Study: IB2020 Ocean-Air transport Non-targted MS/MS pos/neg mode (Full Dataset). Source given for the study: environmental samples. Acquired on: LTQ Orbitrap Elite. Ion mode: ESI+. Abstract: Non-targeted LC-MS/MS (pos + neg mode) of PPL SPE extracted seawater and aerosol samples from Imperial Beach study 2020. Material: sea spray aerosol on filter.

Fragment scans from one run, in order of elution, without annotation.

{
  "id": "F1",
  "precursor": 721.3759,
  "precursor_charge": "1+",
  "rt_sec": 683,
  "mz": [721.375, 602.430, 601.424, 598.445, 562.135, 533.380, 437.210, 397.274, 211.093],
  "ab": [999, 6, 23, 6, 6, 5, 8, 24, 7]
}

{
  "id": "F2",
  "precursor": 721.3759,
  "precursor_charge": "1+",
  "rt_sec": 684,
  "mz": [721.377, 601.421, 560.666, 534.378, 533.379, 437.212, 397.276, 249.108, 227.126, 211.093],
  "ab": [999, 24, 10, 13, 103, 57, 25, 12, 20, 47]
}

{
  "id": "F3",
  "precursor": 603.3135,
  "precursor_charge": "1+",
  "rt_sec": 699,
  "mz": [603.313, 523.355, 484.367, 483.364],
  "ab": [999, 12, 10, 35]
}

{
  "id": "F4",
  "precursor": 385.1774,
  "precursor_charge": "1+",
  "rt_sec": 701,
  "mz": [385.290, 385.177, 384.316],
  "ab": [130, 999, 35]
}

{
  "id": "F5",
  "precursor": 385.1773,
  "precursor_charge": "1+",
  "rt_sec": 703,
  "mz": [385.290, 385.177, 384.315],
  "ab": [157, 999, 19]
}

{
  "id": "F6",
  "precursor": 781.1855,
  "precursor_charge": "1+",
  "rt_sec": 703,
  "mz": [781.185, 670.814, 423.767, 260.819, 212.901, 121.043, 67.088],
  "ab": [999, 41, 25, 27, 25, 30, 24]
}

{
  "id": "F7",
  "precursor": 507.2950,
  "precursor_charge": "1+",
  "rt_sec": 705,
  "mz": [500.513, 427.336, 383.220, 297.048, 208.933, 187.794, 149.990, 67.992, 59.992, 57.063],
  "ab": [192, 999, 189, 202, 178, 205, 199, 157, 160, 162]
}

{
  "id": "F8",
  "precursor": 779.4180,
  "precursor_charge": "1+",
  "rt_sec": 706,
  "mz": [779.417, 752.557, 472.259, 458.116, 431.312, 422.844, 283.267, 274.938, 220.951, 84.020],
  "ab": [999, 12, 14, 12, 19, 13, 12, 12, 13, 12]
}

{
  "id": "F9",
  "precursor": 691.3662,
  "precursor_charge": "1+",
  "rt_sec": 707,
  "mz": [691.359, 685.427, 572.414, 571.416, 489.661, 425.235, 375.327, 366.041, 283.223, 93.128],
  "ab": [999, 7, 11, 41, 7, 8, 7, 7, 7, 6]
}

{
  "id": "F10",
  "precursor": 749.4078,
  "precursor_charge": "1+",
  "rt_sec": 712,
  "mz": [749.406, 630.449, 629.459, 403.188, 388.177, 387.176, 386.180, 385.177],
  "ab": [999, 9, 26, 9, 8, 60, 211, 238]
}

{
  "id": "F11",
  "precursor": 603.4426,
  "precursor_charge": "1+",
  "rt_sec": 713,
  "mz": [603.442, 321.141, 88.078],
  "ab": [999, 15, 6]
}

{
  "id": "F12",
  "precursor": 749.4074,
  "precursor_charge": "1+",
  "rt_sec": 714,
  "mz": [749.405, 629.456, 523.358, 464.215, 388.178, 387.176, 386.179, 385.177, 372.163, 320.187],
  "ab": [999, 32, 18, 13, 10, 100, 135, 177, 9, 9]
}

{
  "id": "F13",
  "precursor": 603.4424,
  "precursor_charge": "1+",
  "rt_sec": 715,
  "mz": [603.443, 582.721, 418.446, 399.192, 374.971, 322.173, 321.142, 143.032, 131.130, 124.108],
  "ab": [999, 7, 6, 14, 6, 9, 13, 6, 6, 6]
}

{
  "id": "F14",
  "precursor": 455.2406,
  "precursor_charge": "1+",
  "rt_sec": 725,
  "mz": [455.239, 387.175, 311.999, 290.078, 276.733, 185.024, 157.985, 145.146, 142.938, 127.125],
  "ab": [999, 111, 9, 10, 10, 9, 9, 8, 30, 14]
}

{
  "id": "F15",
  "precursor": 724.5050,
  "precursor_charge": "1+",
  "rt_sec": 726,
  "mz": [661.435, 605.372, 551.327, 549.311, 495.264, 493.248, 445.125, 399.042, 182.907, 179.978],
  "ab": [504, 938, 160, 999, 179, 131, 47, 45, 45, 51]
}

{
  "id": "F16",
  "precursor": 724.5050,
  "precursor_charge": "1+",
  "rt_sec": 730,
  "mz": [623.384, 605.374, 567.321, 551.325, 549.308, 529.269, 511.259, 495.264, 455.196, 439.202],
  "ab": [400, 57, 999, 157, 67, 65, 910, 334, 67, 132]
}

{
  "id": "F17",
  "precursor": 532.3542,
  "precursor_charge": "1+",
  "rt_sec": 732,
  "mz": [487.295, 431.233, 375.171, 319.109, 266.173, 262.253],
  "ab": [141, 461, 999, 45, 33, 53]
}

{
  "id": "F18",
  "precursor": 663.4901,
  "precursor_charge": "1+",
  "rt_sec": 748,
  "mz": [663.484, 645.473, 576.458, 558.449, 551.329, 495.264, 439.202, 435.278, 427.221, 421.267],
  "ab": [999, 72, 226, 61, 157, 415, 81, 53, 41, 269]
}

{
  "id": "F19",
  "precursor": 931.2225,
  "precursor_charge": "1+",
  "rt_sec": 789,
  "mz": [931.221, 672.531, 636.965, 351.924, 251.024, 181.923, 148.991, 140.149, 120.859, 71.101],
  "ab": [999, 32, 29, 30, 33, 28, 30, 28, 26, 32]
}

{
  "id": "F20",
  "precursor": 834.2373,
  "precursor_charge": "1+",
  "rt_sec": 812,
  "mz": [359.027, 357.066, 356.069, 355.069, 301.059, 300.062, 299.061, 239.094, 167.055, 91.057],
  "ab": [455, 626, 460, 923, 462, 494, 999, 865, 634, 319]
}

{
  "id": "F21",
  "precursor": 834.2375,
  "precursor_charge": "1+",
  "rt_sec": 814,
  "mz": [359.027, 357.067, 356.069, 355.069, 301.058, 300.061, 299.060, 239.094, 167.055, 91.057],
  "ab": [401, 649, 459, 781, 467, 403, 999, 884, 494, 319]
}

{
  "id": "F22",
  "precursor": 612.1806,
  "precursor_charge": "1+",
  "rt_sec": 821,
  "mz": [357.067, 356.069, 355.069, 301.059, 299.061, 285.009, 241.092, 239.094, 167.055, 91.057],
  "ab": [999, 377, 571, 328, 361, 212, 246, 569, 304, 447]
}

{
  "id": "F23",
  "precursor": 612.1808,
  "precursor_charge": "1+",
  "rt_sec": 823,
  "mz": [357.067, 356.069, 355.069, 301.058, 299.061, 285.009, 241.091, 239.094, 167.055, 91.057],
  "ab": [999, 335, 590, 349, 364, 199, 248, 558, 271, 455]
}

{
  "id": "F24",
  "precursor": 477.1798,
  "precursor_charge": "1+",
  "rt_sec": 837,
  "mz": [477.185, 472.180, 454.169, 449.164, 436.157, 431.153, 413.140, 411.127, 395.130],
  "ab": [77, 267, 350, 999, 44, 298, 35, 115, 38]
}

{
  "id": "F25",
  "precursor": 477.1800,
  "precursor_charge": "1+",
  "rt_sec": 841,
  "mz": [477.183, 472.181, 454.169, 449.164, 436.161, 431.153, 413.142, 411.127, 395.134],
  "ab": [64, 315, 320, 999, 48, 304, 61, 102, 31]
}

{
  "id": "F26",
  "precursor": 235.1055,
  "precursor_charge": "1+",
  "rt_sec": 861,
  "mz": [235.106, 217.121, 211.926, 175.073, 151.039, 111.053],
  "ab": [999, 21, 17, 15, 491, 184]
}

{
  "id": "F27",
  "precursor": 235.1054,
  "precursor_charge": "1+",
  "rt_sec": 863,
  "mz": [235.106, 211.927, 151.038, 111.053],
  "ab": [999, 17, 497, 182]
}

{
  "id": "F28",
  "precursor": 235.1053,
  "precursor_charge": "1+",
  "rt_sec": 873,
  "mz": [235.106, 217.158, 189.090, 175.147, 175.111, 151.038, 111.053],
  "ab": [999, 18, 15, 16, 20, 495, 168]
}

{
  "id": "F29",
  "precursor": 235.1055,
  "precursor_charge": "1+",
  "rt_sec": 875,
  "mz": [235.106, 217.158, 217.122, 151.038, 111.053],
  "ab": [999, 18, 15, 443, 163]
}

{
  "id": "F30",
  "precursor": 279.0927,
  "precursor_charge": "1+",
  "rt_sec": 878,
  "mz": [279.093, 273.887, 257.959, 255.878, 219.098, 219.057, 144.859, 95.085, 80.947, 54.041],
  "ab": [999, 15, 16, 26, 15, 41, 12, 20, 15, 13]
}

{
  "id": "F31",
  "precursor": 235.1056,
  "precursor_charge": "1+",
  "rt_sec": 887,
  "mz": [235.106, 217.158, 217.122, 175.148, 151.038, 111.053],
  "ab": [999, 25, 17, 15, 493, 189]
}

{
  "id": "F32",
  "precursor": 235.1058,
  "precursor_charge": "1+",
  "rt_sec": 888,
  "mz": [235.106, 217.159, 217.123, 207.102, 151.039, 111.053],
  "ab": [999, 16, 15, 17, 484, 168]
}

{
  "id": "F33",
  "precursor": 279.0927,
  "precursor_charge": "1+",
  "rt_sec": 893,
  "mz": [279.093, 261.186, 261.149, 219.057, 154.160, 143.145, 107.085, 69.889],
  "ab": [999, 22, 21, 18, 11, 14, 14, 14]
}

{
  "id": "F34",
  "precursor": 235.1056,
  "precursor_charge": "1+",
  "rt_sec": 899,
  "mz": [235.106, 217.159, 217.123, 193.122, 151.039, 111.053],
  "ab": [999, 17, 18, 14, 462, 159]
}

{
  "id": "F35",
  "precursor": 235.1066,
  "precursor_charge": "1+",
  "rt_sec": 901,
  "mz": [235.106, 217.158, 217.121, 217.085, 151.038, 111.053],
  "ab": [999, 20, 16, 15, 455, 165]
}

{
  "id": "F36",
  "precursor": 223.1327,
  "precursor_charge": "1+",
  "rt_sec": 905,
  "mz": [223.129, 205.122, 205.085, 177.127, 177.090, 165.090, 163.111, 163.075, 149.096, 149.059],
  "ab": [999, 271, 124, 164, 151, 188, 152, 189, 160, 141]
}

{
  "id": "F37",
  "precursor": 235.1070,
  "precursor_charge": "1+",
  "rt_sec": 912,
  "mz": [235.106, 217.121, 217.086, 189.162, 189.127, 189.090, 175.147, 151.039, 133.101, 111.053],
  "ab": [999, 28, 28, 20, 22, 41, 27, 520, 22, 190]
}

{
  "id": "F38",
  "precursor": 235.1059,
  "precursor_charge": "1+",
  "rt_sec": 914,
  "mz": [235.106, 217.158, 217.123, 189.127, 189.091, 179.107, 161.132, 160.021, 151.038, 111.053],
  "ab": [999, 33, 31, 25, 30, 28, 25, 25, 508, 171]
}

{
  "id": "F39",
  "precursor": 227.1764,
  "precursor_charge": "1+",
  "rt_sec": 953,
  "mz": [227.175, 209.164, 199.075, 117.138, 100.112],
  "ab": [999, 407, 22, 20, 596]
}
